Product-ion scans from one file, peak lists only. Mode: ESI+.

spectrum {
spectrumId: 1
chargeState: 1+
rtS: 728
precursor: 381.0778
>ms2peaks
(180.0806 m/z, 146)
(202.1771 m/z, 999)
(210.0937 m/z, 116)
(238.2504 m/z, 118)
(250.1922 m/z, 112)
(264.1969 m/z, 125)
(267.0827 m/z, 123)
(271.8437 m/z, 92)
(290.8364 m/z, 150)
(317.7704 m/z, 141)
(334.2985 m/z, 112)
(335.3777 m/z, 184)
(342.1105 m/z, 99)
(345.3691 m/z, 109)
(352.2467 m/z, 120)
(362.2234 m/z, 701)
(363.1903 m/z, 838)
(364.2811 m/z, 178)
}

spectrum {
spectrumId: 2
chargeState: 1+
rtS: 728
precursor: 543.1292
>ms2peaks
(180.1340 m/z, 102)
(200.1532 m/z, 175)
(363.1234 m/z, 230)
(364.0870 m/z, 108)
(371.3543 m/z, 153)
(379.8431 m/z, 114)
(381.0805 m/z, 173)
(423.1381 m/z, 111)
(430.3319 m/z, 98)
(439.2622 m/z, 108)
(443.3616 m/z, 101)
(507.4464 m/z, 150)
(524.2782 m/z, 625)
(525.2516 m/z, 999)
(526.2740 m/z, 429)
(532.8682 m/z, 119)
(533.8174 m/z, 285)
(534.6176 m/z, 150)
}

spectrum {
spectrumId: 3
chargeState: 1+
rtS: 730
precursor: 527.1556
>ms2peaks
(185.1658 m/z, 41)
(203.1653 m/z, 38)
(305.2292 m/z, 46)
(347.1730 m/z, 829)
(348.2520 m/z, 101)
(365.1684 m/z, 999)
(366.1771 m/z, 117)
(407.2401 m/z, 67)
(437.2681 m/z, 21)
(467.1607 m/z, 599)
(468.2947 m/z, 97)
(509.1478 m/z, 279)
(510.3505 m/z, 76)
}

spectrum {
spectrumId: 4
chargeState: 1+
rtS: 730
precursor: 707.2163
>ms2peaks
(364.2126 m/z, 266)
(365.1661 m/z, 999)
(527.1776 m/z, 145)
(543.3733 m/z, 160)
(544.3140 m/z, 158)
(550.2750 m/z, 90)
(585.5752 m/z, 92)
(645.6053 m/z, 90)
(646.3101 m/z, 97)
(661.2749 m/z, 99)
(663.2939 m/z, 124)
(670.3754 m/z, 123)
(687.3890 m/z, 314)
(688.3313 m/z, 633)
(689.2769 m/z, 334)
(690.3802 m/z, 124)
(696.6227 m/z, 218)
(697.5812 m/z, 108)
}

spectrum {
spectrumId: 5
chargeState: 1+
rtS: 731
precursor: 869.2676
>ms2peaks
(526.2653 m/z, 86)
(527.2150 m/z, 999)
(643.6379 m/z, 125)
(644.4211 m/z, 119)
(645.4812 m/z, 88)
(685.4065 m/z, 75)
(686.5533 m/z, 116)
(705.5923 m/z, 81)
(706.3949 m/z, 77)
(775.2004 m/z, 101)
(808.3156 m/z, 207)
(809.3224 m/z, 115)
(824.5585 m/z, 73)
(825.7429 m/z, 70)
(849.5203 m/z, 398)
(850.4762 m/z, 412)
(851.5172 m/z, 260)
(852.3761 m/z, 182)
}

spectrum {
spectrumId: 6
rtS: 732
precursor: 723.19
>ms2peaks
(381.2761 m/z, 821)
(471.9758 m/z, 147)
(527.3022 m/z, 386)
(561.3932 m/z, 172)
(576.2186 m/z, 151)
(603.2219 m/z, 162)
(609.3904 m/z, 184)
(662.2784 m/z, 194)
(663.2100 m/z, 184)
(678.0742 m/z, 224)
(679.2184 m/z, 166)
(680.3930 m/z, 264)
(688.3823 m/z, 231)
(704.3373 m/z, 591)
(705.3947 m/z, 999)
(706.3444 m/z, 626)
(707.4069 m/z, 152)
(721.6459 m/z, 475)
}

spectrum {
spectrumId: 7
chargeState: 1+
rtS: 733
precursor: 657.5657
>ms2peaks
(314.2280 m/z, 267)
(315.2906 m/z, 999)
(501.1594 m/z, 123)
(524.1620 m/z, 125)
(528.2196 m/z, 136)
(538.3806 m/z, 110)
(542.5721 m/z, 183)
(543.4043 m/z, 142)
(596.3659 m/z, 113)
(612.2665 m/z, 184)
(613.2701 m/z, 113)
(620.4041 m/z, 151)
(621.4194 m/z, 148)
(638.3275 m/z, 909)
(639.3702 m/z, 979)
(640.3007 m/z, 548)
(647.3331 m/z, 164)
(648.0775 m/z, 132)
}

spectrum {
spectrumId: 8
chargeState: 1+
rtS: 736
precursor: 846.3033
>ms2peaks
(342.0050 m/z, 156)
(585.3810 m/z, 146)
(674.4073 m/z, 142)
(689.3221 m/z, 232)
(703.8284 m/z, 157)
(717.4957 m/z, 188)
(726.3588 m/z, 137)
(729.4400 m/z, 132)
(731.5298 m/z, 133)
(762.7520 m/z, 128)
(785.2314 m/z, 225)
(801.4659 m/z, 248)
(805.1057 m/z, 181)
(822.8374 m/z, 197)
(827.3889 m/z, 999)
(828.3143 m/z, 392)
(829.5323 m/z, 213)
(833.0073 m/z, 333)
}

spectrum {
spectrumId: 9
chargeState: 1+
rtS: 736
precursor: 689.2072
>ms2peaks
(305.2463 m/z, 20)
(347.1511 m/z, 308)
(348.2534 m/z, 33)
(365.1738 m/z, 271)
(366.2170 m/z, 37)
(467.1924 m/z, 62)
(509.2054 m/z, 599)
(510.3212 m/z, 125)
(527.2560 m/z, 999)
(528.2793 m/z, 186)
(569.1949 m/z, 67)
(570.3275 m/z, 21)
(629.2490 m/z, 590)
(630.2360 m/z, 140)
(671.2343 m/z, 163)
(672.3161 m/z, 58)
}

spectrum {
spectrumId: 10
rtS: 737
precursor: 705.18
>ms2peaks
(362.2156 m/z, 321)
(363.1709 m/z, 157)
(365.2904 m/z, 295)
(366.3111 m/z, 219)
(367.2856 m/z, 156)
(525.1710 m/z, 270)
(533.0322 m/z, 371)
(542.3962 m/z, 152)
(543.2991 m/z, 397)
(645.2375 m/z, 224)
(668.3272 m/z, 152)
(669.2985 m/z, 151)
(685.5596 m/z, 338)
(686.4026 m/z, 672)
(687.3028 m/z, 999)
(688.3136 m/z, 422)
(692.3878 m/z, 207)
(695.0303 m/z, 201)
}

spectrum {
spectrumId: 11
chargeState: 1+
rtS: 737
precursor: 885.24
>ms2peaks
(542.2062 m/z, 253)
(543.2915 m/z, 642)
(591.3945 m/z, 347)
(660.3134 m/z, 298)
(672.1887 m/z, 310)
(673.3477 m/z, 378)
(690.4600 m/z, 257)
(691.3092 m/z, 506)
(791.4457 m/z, 744)
(823.3318 m/z, 324)
(840.3608 m/z, 275)
(842.5702 m/z, 260)
(865.3768 m/z, 668)
(866.3250 m/z, 549)
(867.3601 m/z, 999)
(868.4249 m/z, 875)
(871.2214 m/z, 270)
(875.0522 m/z, 286)
}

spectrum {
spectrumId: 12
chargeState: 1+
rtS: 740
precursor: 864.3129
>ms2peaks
(548.4267 m/z, 55)
(550.4762 m/z, 147)
(585.5386 m/z, 130)
(592.4091 m/z, 156)
(603.4459 m/z, 168)
(640.4547 m/z, 232)
(642.3340 m/z, 999)
(656.4406 m/z, 58)
(666.3027 m/z, 144)
(684.3698 m/z, 546)
(701.5664 m/z, 69)
(755.4862 m/z, 92)
(773.4397 m/z, 695)
(803.5856 m/z, 53)
(821.3668 m/z, 61)
(845.2990 m/z, 133)
(846.5420 m/z, 153)
(847.4323 m/z, 758)
}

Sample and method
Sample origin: Bacillus
Instrument: LTQ FT
Run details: method: nanoDESI LTQ FT; material: bacterial colony
Project: MS/MS networking guided analysis of molecule and gene cluster families - Figure 1
Repository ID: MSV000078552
